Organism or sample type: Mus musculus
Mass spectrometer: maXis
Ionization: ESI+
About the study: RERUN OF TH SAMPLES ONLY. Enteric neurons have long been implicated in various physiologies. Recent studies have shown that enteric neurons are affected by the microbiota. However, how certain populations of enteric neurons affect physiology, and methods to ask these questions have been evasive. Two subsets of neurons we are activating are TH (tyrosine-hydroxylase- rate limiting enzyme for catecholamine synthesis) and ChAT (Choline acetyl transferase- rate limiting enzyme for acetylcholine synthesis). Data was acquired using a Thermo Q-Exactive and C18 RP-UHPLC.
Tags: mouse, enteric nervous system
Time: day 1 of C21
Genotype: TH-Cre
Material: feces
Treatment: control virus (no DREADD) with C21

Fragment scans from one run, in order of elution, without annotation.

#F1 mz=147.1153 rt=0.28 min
mz,intensity
61.013,6
79.001,6
84.048,100
84.083,30
100.114,10
102.058,6

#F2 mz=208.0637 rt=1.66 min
mz,intensity
84.959,2
91.056,2
116.051,18
134.063,14
135.064,3
144.047,32
145.050,4
148.042,3
162.057,100
163.060,4

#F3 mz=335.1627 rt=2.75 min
mz,intensity
101.064,10
135.059,11
136.079,6
141.067,10
176.111,5
235.110,64
236.115,6
238.136,7
312.909,7
335.164,100

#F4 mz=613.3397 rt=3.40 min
mz,intensity
86.097,3
110.076,2
116.079,3
127.041,2
214.089,2
259.121,2
402.209,2
565.184,2
613.342,100

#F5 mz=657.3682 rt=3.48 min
mz,intensity
615.279,13
616.273,5
657.370,100

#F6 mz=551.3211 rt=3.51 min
mz,intensity
116.072,4
129.107,6
130.089,5
146.084,13
191.074,12
248.130,7
259.168,13
263.141,6
287.161,5
551.323,100

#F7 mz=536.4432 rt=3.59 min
mz,intensity
72.084,5
412.324,4
430.331,3
448.343,53
449.351,15
465.370,11
466.376,5
519.416,45
520.420,16
536.443,100

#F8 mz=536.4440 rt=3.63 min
mz,intensity
72.084,1
430.335,2
448.343,21
449.346,6
465.371,4
518.437,2
519.417,23
520.421,10
521.423,2
536.443,100

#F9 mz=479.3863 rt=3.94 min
mz,intensity
408.328,10
425.353,13
426.337,16
443.365,24
444.353,20
445.354,10
461.377,31
462.360,44
463.363,16
479.384,100

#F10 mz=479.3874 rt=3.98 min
mz,intensity
159.116,5
408.327,6
425.349,7
426.342,19
443.365,21
444.357,16
461.374,17
462.359,29
463.369,7
479.384,100

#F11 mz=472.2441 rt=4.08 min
mz,intensity
107.086,5
110.076,8
124.079,7
168.065,9
180.104,100
181.107,18
214.924,4
303.173,18
347.163,36

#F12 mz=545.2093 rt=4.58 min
mz,intensity
184.075,8
355.265,12
411.223,15
429.230,13
429.303,13
447.245,14
448.247,8
527.199,33
543.329,100
545.208,17

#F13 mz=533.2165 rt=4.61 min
mz,intensity
142.941,100
197.136,5
413.269,23
414.267,5
415.322,7
417.236,23
435.247,13
436.252,6
531.332,6
533.213,20

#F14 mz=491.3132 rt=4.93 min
mz,intensity
327.199,12
411.222,24
429.229,43
431.281,15
447.242,100
448.248,16
465.254,81
466.258,19
473.300,17
483.265,31

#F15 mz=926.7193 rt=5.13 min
mz,intensity
908.701,2
909.716,2
924.699,2
926.718,100

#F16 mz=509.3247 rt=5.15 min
mz,intensity
107.086,3
213.165,3
395.326,2
445.228,2
452.322,2
463.246,4
463.733,2
481.246,3
509.325,100

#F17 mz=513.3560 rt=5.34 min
mz,intensity
149.133,3
159.118,4
279.170,7
413.231,3
431.250,4
449.262,6
467.276,3
511.301,6
511.344,6
513.357,100

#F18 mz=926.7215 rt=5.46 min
mz,intensity
908.699,1
909.707,1
924.700,1
926.717,100

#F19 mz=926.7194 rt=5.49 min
mz,intensity
622.046,1
908.697,1
910.727,1
926.717,100

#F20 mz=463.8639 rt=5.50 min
mz,intensity
147.118,13
199.150,14
319.246,11
394.311,52
395.315,20
409.832,100
410.334,75
410.837,30
418.838,20
419.342,14

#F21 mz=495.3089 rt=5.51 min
mz,intensity
85.030,8
123.047,25
305.244,5
333.245,28
334.248,6
435.279,6
436.279,3
437.749,3
493.349,4
495.309,100

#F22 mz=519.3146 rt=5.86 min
mz,intensity
461.311,11
462.314,4
463.315,1
519.314,100

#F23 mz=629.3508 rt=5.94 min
mz,intensity
225.111,6
357.158,1
365.232,1
427.232,18
428.235,6
429.243,1
559.271,2
560.268,1
622.015,1
629.351,100

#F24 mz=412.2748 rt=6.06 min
mz,intensity
105.072,55
119.089,58
121.104,69
147.118,83
207.139,34
215.181,48
357.276,90
358.282,73
397.313,100

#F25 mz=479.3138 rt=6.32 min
mz,intensity
164.921,1
206.934,1
351.137,2
479.314,100

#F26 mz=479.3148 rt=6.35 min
mz,intensity
479.316,100

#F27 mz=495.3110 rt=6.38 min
mz,intensity
131.005,6
184.074,20
493.291,12
495.309,100

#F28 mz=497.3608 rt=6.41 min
mz,intensity
95.088,3
109.105,3
121.107,4
161.135,3
175.151,3
189.168,4
191.180,3
201.165,4
495.310,11
497.362,100

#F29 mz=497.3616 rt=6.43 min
mz,intensity
122.109,4
147.119,4
184.075,8
189.167,5
495.309,11
497.361,100

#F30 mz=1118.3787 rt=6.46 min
mz,intensity
497.362,45
498.362,23
499.375,3
643.900,2
644.010,100
645.011,16

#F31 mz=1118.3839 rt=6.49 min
mz,intensity
497.360,45
498.362,18
515.374,4
644.011,100
645.017,15

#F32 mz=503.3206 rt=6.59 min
mz,intensity
345.157,1
445.317,15
446.319,4
501.294,7
503.320,100

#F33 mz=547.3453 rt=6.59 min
mz,intensity
136.927,2
489.345,11
490.343,3
491.320,1
501.289,2
547.346,100

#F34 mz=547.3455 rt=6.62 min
mz,intensity
405.193,3
489.342,11
501.298,3
502.296,3
547.345,100

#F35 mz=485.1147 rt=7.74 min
mz,intensity
123.048,4
485.113,100

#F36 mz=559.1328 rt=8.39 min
mz,intensity
181.087,5
559.133,100

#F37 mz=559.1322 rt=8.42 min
mz,intensity
80.950,2
223.061,1
300.066,1
357.073,2
559.132,100

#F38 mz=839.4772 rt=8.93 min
mz,intensity
167.112,1
295.150,4
479.264,2
567.312,3
568.315,2
655.332,2
663.357,1
751.422,6
752.423,3
839.475,100

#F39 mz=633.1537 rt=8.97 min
mz,intensity
358.066,2
633.149,100

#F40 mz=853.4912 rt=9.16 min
mz,intensity
309.168,2
383.171,2
479.261,2
493.276,2
568.317,2
581.334,4
751.440,2
752.430,2
765.438,4
853.493,100

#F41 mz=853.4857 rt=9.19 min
mz,intensity
295.157,4
479.260,4
568.313,3
581.326,5
669.346,4
751.425,4
765.446,5
766.444,3
853.490,100

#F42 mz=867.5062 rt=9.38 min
mz,intensity
284.814,6
309.172,6
326.808,4
342.774,4
446.722,4
493.271,5
581.333,7
765.444,4
779.448,7
867.508,100

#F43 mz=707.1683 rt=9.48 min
mz,intensity
223.062,1
225.059,1
268.980,1
281.053,1
286.011,2
299.061,2
356.074,2
357.067,2
371.105,1
707.167,100

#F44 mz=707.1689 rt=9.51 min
mz,intensity
223.064,1
284.819,1
301.068,1
355.072,2
356.066,1
357.067,3
361.022,1
373.097,1
431.082,1
707.167,100

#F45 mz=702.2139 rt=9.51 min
mz,intensity
223.066,82
225.046,24
285.013,43
299.065,67
341.020,27
355.072,100
356.072,55
359.029,62
371.102,28
429.091,27

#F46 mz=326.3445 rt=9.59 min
mz,intensity
215.892,11
217.886,5
228.896,5
230.897,5
233.902,17
238.882,6
243.887,10
245.883,6
261.896,5
326.343,100

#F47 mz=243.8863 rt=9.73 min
mz,intensity
74.941,7
107.063,11
124.090,100
133.976,7
148.090,25
162.910,6
165.116,14
192.877,14
228.900,13
230.872,6

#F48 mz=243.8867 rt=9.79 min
mz,intensity
83.063,7
115.965,11
124.089,100
133.977,9
148.088,18
165.115,12
192.877,9
194.868,7
206.144,8
228.897,14

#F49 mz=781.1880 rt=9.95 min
mz,intensity
223.065,2
283.049,2
299.064,2
300.065,2
301.061,2
355.074,2
356.070,3
357.070,4
371.104,2
781.186,100

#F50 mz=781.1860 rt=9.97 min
mz,intensity
223.064,2
281.052,3
299.066,3
301.060,2
355.071,4
356.072,5
357.070,6
359.029,2
373.101,2
781.186,100

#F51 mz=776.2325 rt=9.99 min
mz,intensity
223.065,27
297.083,19
299.064,56
355.071,100
356.074,38
357.067,17
359.031,44
360.029,17
371.103,40
429.086,20

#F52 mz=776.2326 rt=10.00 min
mz,intensity
223.067,33
225.049,22
299.062,21
341.022,17
355.071,100
356.074,32
357.071,18
359.030,26
371.102,38
430.096,17

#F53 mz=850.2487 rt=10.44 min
mz,intensity
285.012,16
299.064,21
341.023,16
355.071,100
356.072,34
357.071,17
359.030,32
371.102,38
372.103,14
429.091,24

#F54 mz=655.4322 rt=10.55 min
mz,intensity
255.135,2
418.246,2
443.295,2
445.274,21
446.274,5
460.297,62
461.299,24
462.307,6
478.319,3
655.431,100

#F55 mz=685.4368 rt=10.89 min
mz,intensity
123.045,7
181.087,5
239.088,5
683.350,7
683.541,6
685.430,100

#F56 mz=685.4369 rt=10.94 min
mz,intensity
123.046,7
179.071,5
216.921,5
223.092,5
237.111,5
385.185,5
683.428,9
683.553,5
683.634,5
685.436,100

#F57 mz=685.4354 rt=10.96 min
mz,intensity
123.046,10
209.079,7
307.143,5
309.174,5
381.163,7
683.638,9
685.433,100

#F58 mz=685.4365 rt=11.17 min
mz,intensity
80.950,1
132.989,1
158.967,1
209.082,1
216.921,1
226.952,1
683.437,1
683.613,1
685.435,100

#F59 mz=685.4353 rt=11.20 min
mz,intensity
685.435,100

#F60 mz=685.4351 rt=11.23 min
mz,intensity
685.436,100

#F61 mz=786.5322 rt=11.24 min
mz,intensity
122.100,26
124.089,100
495.269,29
496.269,10
551.329,35
552.335,13
607.390,39
608.395,16
663.456,37
664.450,17

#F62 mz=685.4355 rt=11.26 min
mz,intensity
685.436,100

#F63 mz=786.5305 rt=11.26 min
mz,intensity
122.099,20
124.089,100
495.264,28
496.265,12
551.327,39
552.333,19
607.390,47
608.395,16
663.458,28
664.459,16

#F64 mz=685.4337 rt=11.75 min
mz,intensity
64.981,3
80.950,2
90.978,3
124.051,2
158.970,2
216.922,2
226.951,2
433.297,2
683.625,5
685.435,100

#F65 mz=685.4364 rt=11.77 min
mz,intensity
158.965,4
209.080,3
216.928,3
218.921,3
226.952,8
243.940,2
323.144,3
683.338,2
683.625,5
685.435,100

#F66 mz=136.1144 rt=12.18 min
mz,intensity
95.053,3
106.068,7
116.977,3
120.083,33
121.092,100
122.094,10
134.098,5
136.114,47

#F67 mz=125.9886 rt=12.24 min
mz,intensity
74.940,7
84.962,100
85.967,5
98.962,5
101.950,7
102.972,12
116.975,14
